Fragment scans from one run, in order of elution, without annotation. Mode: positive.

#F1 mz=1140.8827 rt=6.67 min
184.0733[0.096]
760.5776[1.000]
761.5900[0.553]
786.5886[0.116]
810.5936[0.218]
810.6210[0.059]
1140.8837[0.033]

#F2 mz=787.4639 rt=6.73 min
86.0973[0.048]
124.9996[0.105]
184.0725[1.000]
184.8565[0.065]
185.0744[0.403]
504.3440[0.030]
505.3478[0.044]
522.3531[0.042]
523.3594[0.069]
604.5373[0.032]
785.0943[0.244]

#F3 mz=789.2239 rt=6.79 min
124.9989[0.031]
184.0728[1.000]
185.0756[0.351]
186.0771[0.204]
187.0807[0.022]
604.5426[0.022]
774.6044[0.060]
786.6020[0.063]
787.0868[0.032]

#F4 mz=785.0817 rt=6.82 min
124.9987[0.026]
184.0726[1.000]
185.0767[0.065]

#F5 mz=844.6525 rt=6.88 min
184.0733[0.117]
703.5671[0.085]
786.6024[1.000]
844.6490[0.248]

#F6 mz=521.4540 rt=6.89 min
57.0710[0.008]
81.0720[0.006]
95.0876[0.006]
135.1175[0.009]
236.2335[0.007]
236.2405[0.006]
237.2151[0.013]
252.2682[0.007]
253.2649[0.005]
264.2681[0.093]
265.2717[0.110]
282.2719[0.021]
283.2719[0.006]
283.2877[0.010]
503.4814[0.006]
503.5001[0.009]
503.5163[0.011]
521.4537[1.000]

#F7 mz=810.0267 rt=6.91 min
125.0006[0.024]
184.0727[1.000]
627.5436[0.034]
750.5219[0.022]
808.0050[0.044]

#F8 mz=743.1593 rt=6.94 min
313.2722[0.060]
314.2741[0.043]
545.5507[0.029]
601.5237[0.254]
602.5226[0.980]
603.5364[1.000]
725.6191[0.078]
726.5461[0.020]

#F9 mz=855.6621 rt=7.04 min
184.0726[0.056]
627.5326[0.367]
629.5426[0.057]
630.5601[0.203]
631.5565[0.450]
670.5967[0.099]
752.4750[0.093]
754.5640[0.034]
768.5416[0.198]
768.5689[0.201]
795.4810[0.059]
795.5122[0.054]
795.5420[0.034]
797.6226[0.254]
797.6733[0.044]
838.6073[0.073]
838.6359[0.151]
855.6542[1.000]

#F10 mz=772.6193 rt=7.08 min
184.0734[0.131]
629.5511[0.117]
630.5544[0.176]
631.5570[1.000]

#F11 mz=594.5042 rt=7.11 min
264.2669[0.042]
264.2794[0.031]
285.2370[0.059]
295.2274[0.140]
297.2419[0.044]
299.2560[0.056]
309.2451[0.141]
323.2520[0.069]
325.2765[0.629]
327.2884[0.063]
339.2911[0.948]
534.5259[0.039]
559.4749[0.916]
576.5224[0.035]
576.5538[0.132]
577.4801[0.120]
577.5098[0.038]
594.5107[1.000]

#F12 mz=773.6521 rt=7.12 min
184.0736[0.287]
185.0784[0.028]
630.5513[0.248]
631.5547[0.221]
632.5614[1.000]

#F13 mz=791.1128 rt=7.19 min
124.9993[0.048]
184.0732[1.000]
185.0761[0.312]
186.0776[0.136]
788.0956[0.025]

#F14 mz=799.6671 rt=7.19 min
184.0731[0.270]
627.5314[0.089]
656.5656[0.031]
657.5677[0.033]
658.5776[0.128]
751.5219[0.148]
781.6260[0.035]
788.6161[1.000]
789.6227[0.070]
790.6224[0.021]
799.6578[0.725]

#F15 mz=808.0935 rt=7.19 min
184.0736[0.016]
504.3452[0.089]
505.3456[0.033]
505.8185[0.008]
506.3574[0.078]
507.3558[0.023]
507.3770[0.016]
605.5510[0.030]
606.5458[0.033]
653.5483[0.014]
665.4457[0.014]
665.9465[0.021]
666.9584[0.017]
667.2929[0.011]
667.5659[0.210]
788.6119[0.012]
789.6125[0.010]
808.0925[1.000]

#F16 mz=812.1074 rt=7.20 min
124.9995[0.022]
184.0729[1.000]
752.5276[0.021]
810.0251[0.035]

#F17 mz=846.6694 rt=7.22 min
184.0727[0.103]
705.5804[0.145]
788.6153[1.000]
846.6633[0.248]

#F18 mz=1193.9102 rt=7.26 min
184.0739[0.307]
259.1682[0.126]
675.3799[0.158]
729.3054[0.282]
788.5808[0.122]
788.6127[0.513]
788.6362[0.238]
789.6244[0.330]
810.5809[0.911]
810.6169[0.297]
810.6524[0.130]
811.5923[0.385]
814.6339[1.000]
814.6798[0.236]
815.6259[0.746]
815.6782[0.131]
836.6072[0.176]
1175.8314[0.157]

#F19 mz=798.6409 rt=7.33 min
184.0723[0.047]
368.3234[0.034]
655.5627[0.091]
656.5671[0.147]
657.5712[1.000]
780.6365[0.024]

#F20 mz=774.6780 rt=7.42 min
184.0735[0.240]
185.0761[0.039]
631.5664[0.105]
632.5706[0.159]
633.5726[1.000]

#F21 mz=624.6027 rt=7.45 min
59.0630[0.147]
237.2240[0.051]
299.2566[0.042]
312.2672[0.041]
325.2386[0.339]
326.2796[0.060]
327.2739[0.049]
338.2801[0.051]
339.2905[0.051]
340.2895[0.052]
341.2992[0.046]
353.2677[0.861]
381.2987[0.447]
547.4736[0.465]
548.5439[0.041]
589.5100[0.375]
607.5094[0.161]
624.6032[1.000]

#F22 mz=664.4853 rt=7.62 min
327.0788[0.022]
383.1403[0.033]
384.1437[0.039]
439.2034[0.103]
440.2056[0.161]
495.2656[0.278]
496.2696[0.641]
551.3274[0.190]
552.3322[0.700]
607.3911[0.126]
608.3946[1.000]
662.3330[0.023]

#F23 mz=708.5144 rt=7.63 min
383.1518[0.015]
439.1985[0.031]
495.2657[0.156]
551.3257[0.214]
567.5629[0.027]
607.3866[0.285]
663.4542[0.596]
708.5131[1.000]

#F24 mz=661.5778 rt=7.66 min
203.1795[0.093]
204.1818[0.054]
269.2267[0.107]
270.2307[0.096]
287.2373[0.193]
288.2408[0.167]
289.2493[0.028]
337.2737[0.164]
338.2757[0.139]
339.2892[0.983]
340.2942[0.994]
361.2736[0.181]
362.2775[0.238]
363.2877[0.028]
364.2904[0.049]
552.4830[0.030]
626.5220[0.733]
644.5332[1.000]

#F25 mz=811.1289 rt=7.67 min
146.9791[0.083]
184.0738[0.738]
510.3719[0.082]
626.5833[0.244]
627.5638[0.212]
627.5984[0.860]
628.5892[0.354]
630.6309[0.151]
648.6074[0.129]
649.6359[0.258]
669.5786[0.296]
670.5656[0.137]
670.5941[0.437]
750.5723[0.109]
751.5775[1.000]
751.6084[0.367]
752.5748[0.875]
790.6530[0.081]

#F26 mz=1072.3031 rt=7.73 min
221.0843[0.011]
266.9995[0.018]
281.0528[0.037]
341.0188[0.043]
355.0698[0.148]
371.1007[0.125]
429.0888[0.095]
445.1199[0.092]
503.1113[0.053]
519.1384[0.023]
577.1273[0.013]
593.1633[0.010]
664.4632[0.027]
682.4682[0.009]
815.1988[0.012]
1021.2595[0.008]
1037.2695[0.125]
1072.3062[1.000]

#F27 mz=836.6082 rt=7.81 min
409.3656[0.077]
651.5386[0.169]
652.6025[0.097]
653.6027[0.603]
695.5992[0.958]
776.6022[0.136]
777.5969[1.000]
815.6989[0.037]
833.9983[0.069]

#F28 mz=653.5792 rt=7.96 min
59.0635[0.403]
135.1156[0.027]
237.2183[0.035]
238.2249[0.034]
265.2547[0.048]
266.2579[0.027]
340.2902[0.027]
353.2690[0.827]
354.2722[0.949]
381.2997[0.695]
382.3033[0.989]
575.5041[0.067]
576.5061[1.000]
617.6126[0.041]
618.5483[0.187]
635.6157[0.308]
636.5355[0.131]
651.4842[0.042]

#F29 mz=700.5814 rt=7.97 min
325.2769[0.063]
327.2881[0.101]
337.2725[0.055]
377.3014[0.102]
379.3185[0.058]
413.3073[0.036]
415.3163[0.030]
427.3065[0.027]
441.3183[0.024]
537.4912[0.078]
551.4973[0.035]
617.5027[0.053]
617.5247[0.042]
618.5156[0.933]
640.4843[0.024]
665.5519[0.301]
683.5593[0.432]
700.5840[1.000]

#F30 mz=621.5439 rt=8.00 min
224.2370[0.030]
236.2370[0.290]
237.2405[0.210]
254.2476[0.050]
255.2498[0.036]
265.2562[0.050]
339.2892[0.525]
529.4993[0.022]
573.5783[0.036]
585.5799[0.136]
602.5839[0.021]
603.5834[1.000]
621.5513[0.540]

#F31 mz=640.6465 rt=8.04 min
265.2530[0.025]
266.2559[0.033]
339.2889[0.499]
340.2926[0.659]
341.2954[0.568]
603.5350[0.065]
604.5388[0.072]
605.5397[1.000]
623.5515[0.162]

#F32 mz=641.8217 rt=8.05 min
339.2899[0.174]
340.2932[0.446]
341.2964[0.536]
342.2992[0.278]
604.5375[0.078]
605.5408[0.043]
606.5441[1.000]
624.5550[0.118]

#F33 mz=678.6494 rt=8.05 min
59.0626[0.089]
286.2560[0.026]
304.2736[0.023]
339.2888[0.089]
340.2937[0.152]
341.2920[0.085]
353.2629[0.034]
377.3011[0.026]
378.3076[0.098]
379.2952[0.188]
381.3002[0.164]
392.3279[0.022]
601.5176[0.098]
602.5866[0.024]
643.5569[0.270]
661.4655[0.040]
661.5656[0.332]
678.6423[1.000]

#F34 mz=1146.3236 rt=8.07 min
221.0850[0.010]
223.0623[0.005]
266.9994[0.010]
281.0523[0.032]
297.0840[0.009]
341.0177[0.040]
355.0705[0.144]
371.1017[0.119]
415.0394[0.010]
429.0881[0.119]
445.1202[0.092]
503.1080[0.036]
519.1392[0.019]
577.1280[0.008]
873.2136[0.006]
1111.2941[0.129]
1146.3293[1.000]

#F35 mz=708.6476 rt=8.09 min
88.0759[0.042]
88.1132[0.239]
121.0996[0.008]
337.1813[0.007]
495.2621[0.016]
602.5809[0.010]
604.5269[0.007]
607.3661[0.016]
607.3915[0.025]
620.5953[0.015]
648.4266[0.010]
648.4706[0.015]
648.4925[0.013]
663.4534[0.054]
673.5634[0.046]
675.4596[0.010]
706.3983[0.008]
708.6462[1.000]

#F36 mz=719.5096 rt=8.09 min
321.2106[0.259]
347.2287[0.017]
377.2367[0.026]
395.2412[0.009]
578.5199[0.033]
603.4874[0.008]
604.5409[0.008]
659.4935[0.341]
719.5200[1.000]

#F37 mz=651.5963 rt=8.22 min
257.2267[0.070]
258.2301[0.073]
271.2425[0.051]
272.2440[0.055]
275.2378[0.125]
276.2393[0.140]
289.2495[0.097]
290.2537[0.119]
327.2900[0.563]
328.2937[0.595]
341.3031[0.768]
342.3077[0.811]
349.2745[0.170]
350.2756[0.147]
363.2883[0.101]
364.2967[0.136]
616.5376[1.000]
634.5488[0.497]

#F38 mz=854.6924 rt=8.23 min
184.0721[0.041]
264.2706[0.017]
292.3007[0.028]
644.6360[0.020]
656.6317[0.100]
658.6445[0.015]
674.6429[0.129]
692.6418[0.013]
713.6342[0.037]
795.6014[0.025]
836.6929[0.389]
854.6904[1.000]

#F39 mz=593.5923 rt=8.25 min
95.0857[0.012]
135.1213[0.017]
299.3089[0.020]
309.3281[0.146]
310.3114[0.375]
311.2948[0.033]
312.2969[0.067]
327.3369[0.128]
449.3601[0.035]
450.3616[0.040]
575.4905[0.026]
575.5857[0.074]
575.6260[0.013]
576.3644[0.013]
576.4966[0.039]
591.6465[0.031]
593.5994[1.000]

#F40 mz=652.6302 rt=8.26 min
325.2733[0.049]
327.2899[0.105]
339.2902[0.471]
353.3062[0.470]
365.3064[0.070]
367.3214[0.055]
617.5508[1.000]
635.5615[0.120]

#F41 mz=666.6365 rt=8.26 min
313.2744[0.040]
314.2775[0.055]
339.2899[0.052]
340.2928[0.095]
341.3000[0.088]
342.3093[0.056]
343.3099[0.034]
364.2931[0.041]
365.2997[0.053]
366.3082[0.055]
367.2989[0.077]
381.3008[0.039]
392.3238[0.044]
393.3267[0.040]
630.5543[0.042]
631.5578[1.000]
648.6296[0.049]
649.5679[0.211]

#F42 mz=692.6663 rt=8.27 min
59.0632[0.084]
300.2784[0.010]
301.1426[0.016]
302.1436[0.013]
339.2886[0.054]
340.2952[0.079]
341.2986[0.046]
391.3170[0.022]
392.3266[0.045]
393.3269[0.049]
413.2673[0.037]
414.2683[0.048]
577.5090[0.015]
616.6053[0.032]
657.5733[0.180]
674.6511[0.012]
675.5855[0.152]
692.6598[1.000]

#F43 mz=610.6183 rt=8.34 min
270.2827[0.026]
311.2651[0.082]
313.2782[0.024]
339.2886[0.135]
340.3610[0.038]
355.0656[0.044]
574.5938[0.067]
575.4953[0.155]
575.5225[0.084]
592.5256[0.030]
592.5990[1.000]

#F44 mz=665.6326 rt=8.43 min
205.1942[0.062]
206.1974[0.034]
271.2416[0.123]
272.2447[0.110]
289.2523[0.209]
290.2558[0.186]
341.3043[0.976]
342.3079[1.000]
363.2892[0.210]
364.2929[0.255]
630.5522[0.582]
648.5630[0.292]

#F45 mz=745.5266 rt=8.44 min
97.0770[0.025]
184.0744[0.022]
323.2222[0.045]
345.1815[0.037]
345.2091[0.307]
401.2403[0.099]
603.5358[0.106]
604.5345[1.000]
644.5919[0.089]
685.4514[0.024]
685.4858[0.153]
685.5111[0.360]
727.6271[0.022]
728.6238[0.035]

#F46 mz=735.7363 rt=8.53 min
59.0619[0.011]
88.1129[0.185]
184.0722[0.079]
185.0771[0.015]
262.2536[0.006]
264.2674[0.018]
349.2420[0.006]
453.2968[0.005]
612.5974[0.010]
630.6163[0.138]
647.5170[0.006]
648.6332[0.070]
675.5277[0.021]
700.6089[0.007]
735.7292[1.000]

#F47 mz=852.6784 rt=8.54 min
425.3983[0.024]
575.4950[0.014]
647.6300[0.013]
669.6172[0.011]
672.6665[0.014]
711.6248[0.338]
793.6063[0.115]
817.6827[0.011]
834.7167[0.037]
852.6743[1.000]

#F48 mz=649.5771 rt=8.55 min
262.2525[0.164]
263.2566[0.120]
264.2679[0.079]
265.2712[0.063]
280.2644[0.023]
339.2886[0.030]
367.3203[0.040]
601.6107[0.025]
613.6106[0.116]
631.6205[1.000]

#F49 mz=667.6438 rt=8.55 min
339.2896[0.096]
340.2932[0.098]
341.3050[0.038]
342.3086[0.041]
365.3045[0.029]
366.3085[0.036]
367.3214[0.089]
368.3242[0.111]
631.5663[0.032]
632.5688[1.000]
650.5800[0.062]

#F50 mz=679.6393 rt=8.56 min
271.2404[0.035]
272.2468[0.042]
285.2573[0.031]
286.2619[0.049]
289.2515[0.071]
290.2560[0.062]
303.2674[0.063]
304.2741[0.070]
341.3063[0.253]
342.3080[0.292]
355.3203[0.382]
356.3250[0.425]
363.2870[0.047]
364.2915[0.069]
377.3055[0.185]
378.3076[0.262]
644.5676[1.000]
662.5806[0.539]

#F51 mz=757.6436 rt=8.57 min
184.0724[0.229]
221.0837[0.233]
281.0528[1.000]
341.0148[0.452]
355.0750[0.306]
415.0361[0.623]
429.0888[0.940]
496.4442[0.229]
503.0994[0.728]
503.1266[0.469]
523.4720[0.581]
524.4754[0.686]
574.5005[0.301]
672.5609[0.889]
672.6045[0.370]
697.6146[0.423]
740.6439[0.218]
755.8019[0.283]

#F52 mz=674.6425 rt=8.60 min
262.2519[0.063]
290.2850[0.128]
308.2974[0.019]
638.6230[0.077]
656.6350[0.716]
674.6367[1.000]

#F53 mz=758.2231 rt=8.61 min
147.0638[0.018]
184.0724[0.026]
207.0289[0.011]
221.0844[0.027]
266.9993[0.008]
281.0523[0.147]
295.1029[0.010]
326.9668[0.014]
341.0201[0.068]
355.0707[0.051]
415.0396[0.044]
429.0901[0.078]
503.1055[0.119]
617.5778[0.006]
741.2136[0.008]
758.2222[1.000]

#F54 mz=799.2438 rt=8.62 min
59.0627[0.056]
149.0195[0.023]
184.0740[0.012]
280.1598[0.007]
391.2915[0.102]
392.2890[0.117]
545.4636[0.010]
550.4807[0.013]
658.5779[0.022]
694.6031[0.008]
695.6078[0.008]
698.6245[0.011]
739.4614[0.012]
739.5132[0.020]
739.5536[0.012]
764.6800[0.016]
781.6963[0.020]
799.2506[1.000]

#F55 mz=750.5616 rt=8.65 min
88.1119[0.122]
89.1181[0.006]
630.6094[0.008]
644.6385[0.023]
645.6386[0.029]
651.6528[0.012]
662.6635[0.009]
663.6394[0.016]
705.4999[0.007]
748.1421[0.005]
750.5571[1.000]

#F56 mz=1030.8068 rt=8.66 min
339.2862[0.045]
575.4953[0.023]
577.5164[0.966]
603.5317[0.385]
603.5802[0.023]
605.5382[0.064]
706.7042[0.070]
899.7216[0.039]
899.7516[0.031]
935.5490[0.038]
970.6707[0.025]
995.7729[0.109]
1013.7663[0.070]
1030.8033[1.000]

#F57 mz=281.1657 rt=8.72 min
121.0286[0.040]
122.0319[0.028]
123.0315[0.022]
149.0223[0.546]
150.0262[0.835]
151.0277[1.000]
205.0860[0.039]
206.0884[0.092]
207.0917[0.184]
239.1499[0.024]
281.1645[0.309]

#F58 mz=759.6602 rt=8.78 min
59.0636[0.066]
147.0636[0.011]
184.0722[0.139]
185.0769[0.031]
221.0830[0.018]
281.0542[0.041]
282.0486[0.016]
341.0156[0.016]
342.0194[0.028]
504.0987[0.012]
504.1086[0.020]
505.1241[0.013]
605.5479[0.018]
658.6530[0.024]
701.5839[0.018]
742.6229[0.011]
757.1722[0.011]
759.6496[1.000]

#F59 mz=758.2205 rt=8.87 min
147.0658[0.013]
184.0734[0.054]
207.0304[0.015]
221.0798[0.029]
281.0518[0.117]
326.9679[0.010]
341.0171[0.045]
355.0680[0.041]
415.0356[0.049]
429.0882[0.063]
435.3589[0.010]
503.1044[0.100]
617.5634[0.010]
672.6205[0.009]
673.6204[0.020]
673.6484[0.018]
700.6230[0.011]
758.2201[1.000]

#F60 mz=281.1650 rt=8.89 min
121.0288[0.044]
122.0315[0.039]
123.0355[0.030]
149.0231[0.524]
150.0265[0.784]
151.0278[1.000]
205.0888[0.039]
206.0888[0.107]
207.0910[0.202]
281.1655[0.300]

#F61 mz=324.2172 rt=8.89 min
101.0650[0.052]
115.0707[0.018]
149.0243[0.680]
151.0798[0.042]
157.0252[0.021]
160.1169[0.032]
181.0501[0.067]
205.0836[0.413]
223.1019[0.211]
223.1175[0.149]
237.1863[0.040]
240.1420[0.053]
241.1360[0.027]
241.1601[0.027]
279.0918[0.100]
279.1605[0.589]
282.1825[0.115]
324.2154[1.000]

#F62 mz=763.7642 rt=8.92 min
59.0631[0.040]
88.1132[0.160]
101.1113[0.014]
184.0723[0.071]
264.2696[0.033]
292.2983[0.028]
408.3760[0.017]
447.3198[0.052]
447.3397[0.014]
465.3371[0.016]
577.5246[0.038]
578.5170[0.025]
640.6515[0.039]
658.6544[0.153]
676.6534[0.065]
703.5398[0.024]
746.7039[0.030]
763.7629[1.000]

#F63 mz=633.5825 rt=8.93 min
252.2689[0.104]
253.2719[0.062]
264.2679[1.000]
265.2711[0.796]
282.2773[0.156]
283.2809[0.115]
368.3904[0.026]
369.3969[0.042]
603.6270[0.113]
615.6246[0.459]

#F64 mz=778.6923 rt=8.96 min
88.1128[0.108]
221.0472[0.217]
283.2644[0.037]
461.2867[0.086]
473.3309[0.293]
491.3282[0.034]
493.4254[0.030]
593.5296[0.037]
637.5167[0.047]
713.5689[0.067]
725.6083[0.096]
725.6401[0.036]
731.5972[0.039]
743.6176[1.000]
761.6128[0.052]
761.6358[0.047]
761.6615[0.030]
761.6971[0.060]

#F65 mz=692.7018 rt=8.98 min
59.0621[0.072]
279.2860[0.025]
289.2529[0.023]
301.1389[0.101]
302.1432[0.088]
341.3062[0.066]
363.2870[0.033]
369.3344[0.082]
391.3104[0.029]
391.3259[0.026]
413.2661[0.245]
414.2695[0.311]
577.5233[0.033]
634.6512[0.024]
657.5809[0.133]
674.6697[0.166]
675.5861[0.057]
692.6993[1.000]

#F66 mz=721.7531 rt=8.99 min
339.2892[0.174]
340.2927[0.148]
397.2737[0.046]
421.3661[0.148]
422.3700[0.206]
604.5378[0.025]
686.6158[1.000]
704.6253[0.144]

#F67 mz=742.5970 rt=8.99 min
105.0387[0.009]
369.3483[0.006]
415.2914[0.008]
417.2939[0.026]
443.3178[0.263]
445.3295[0.006]
471.3360[0.008]
601.5186[0.060]
601.5416[0.015]
603.5306[0.173]
654.6731[0.014]
689.4638[0.010]
707.5259[0.018]
707.6098[0.016]
725.5714[0.006]
740.2106[0.006]
742.5875[1.000]

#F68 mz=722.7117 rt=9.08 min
59.0628[0.027]
265.2514[0.028]
409.3334[0.025]
423.3475[1.000]
451.3810[0.032]
522.5219[0.023]
603.5338[0.587]
617.5520[0.030]
687.6146[0.092]
705.6111[0.044]

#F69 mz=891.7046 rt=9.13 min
573.4843[0.047]
574.4886[0.102]
575.5008[0.051]
576.5070[0.079]
591.4913[0.008]
601.5126[0.049]
602.5214[0.098]
603.5311[0.016]
604.5364[0.033]
838.7289[0.030]
856.7468[0.328]
873.7711[0.007]
874.7568[0.035]
891.7133[1.000]

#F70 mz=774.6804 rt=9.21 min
184.0711[0.096]
369.3559[0.014]
423.3552[0.051]
475.3732[0.022]
492.4748[0.065]
494.4949[0.014]
503.4133[0.016]
505.4295[0.015]
510.4894[0.025]
520.5094[0.067]
533.4526[0.016]
538.5191[0.021]
714.5618[0.017]
739.6515[0.125]
756.7189[0.098]
757.6150[0.015]
757.6615[0.107]
774.6839[1.000]

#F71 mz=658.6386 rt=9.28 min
360.3516[0.153]
640.6284[1.000]
658.6483[0.168]

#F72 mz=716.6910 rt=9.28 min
59.0632[0.187]
141.1704[0.016]
340.2918[0.018]
348.2727[0.012]
369.3461[0.025]
370.3368[0.044]
429.3166[0.020]
575.5057[0.211]
575.5411[0.024]
601.5092[0.016]
627.2618[0.025]
634.5436[0.025]
699.5588[0.052]
699.5817[0.034]
699.6049[0.084]
699.6223[0.043]
699.6671[0.017]
716.6899[1.000]

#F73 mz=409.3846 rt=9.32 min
109.1039[0.025]
121.0983[0.047]
135.1143[0.024]
149.0224[0.529]
150.0270[0.252]
161.1272[0.035]
167.0341[0.070]
168.0396[0.040]
189.1713[0.043]
201.1625[0.024]
259.2430[0.040]
271.2439[0.060]
280.1700[0.055]
285.2611[0.052]
327.3176[0.049]
353.3231[0.039]
392.2864[0.321]
409.3805[1.000]

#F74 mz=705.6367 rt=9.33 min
184.0724[0.071]
318.3114[0.023]
320.3321[0.031]
321.3330[0.034]
339.2889[0.134]
349.3566[0.024]
367.3210[0.021]
377.3740[0.025]
423.3775[0.207]
451.4192[0.061]
669.6758[0.064]
687.6304[1.000]
705.6285[0.923]

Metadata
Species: Homo sapiens
Run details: material: cultured hepatoma cells; strain: HuH-7 Lok; time: 24 h; genotype: non-targeting shRNA control; treatment: oleic acid 200 uM; medium: delipidated serum DMEM; method: positive mode QTOF lipidomics
Data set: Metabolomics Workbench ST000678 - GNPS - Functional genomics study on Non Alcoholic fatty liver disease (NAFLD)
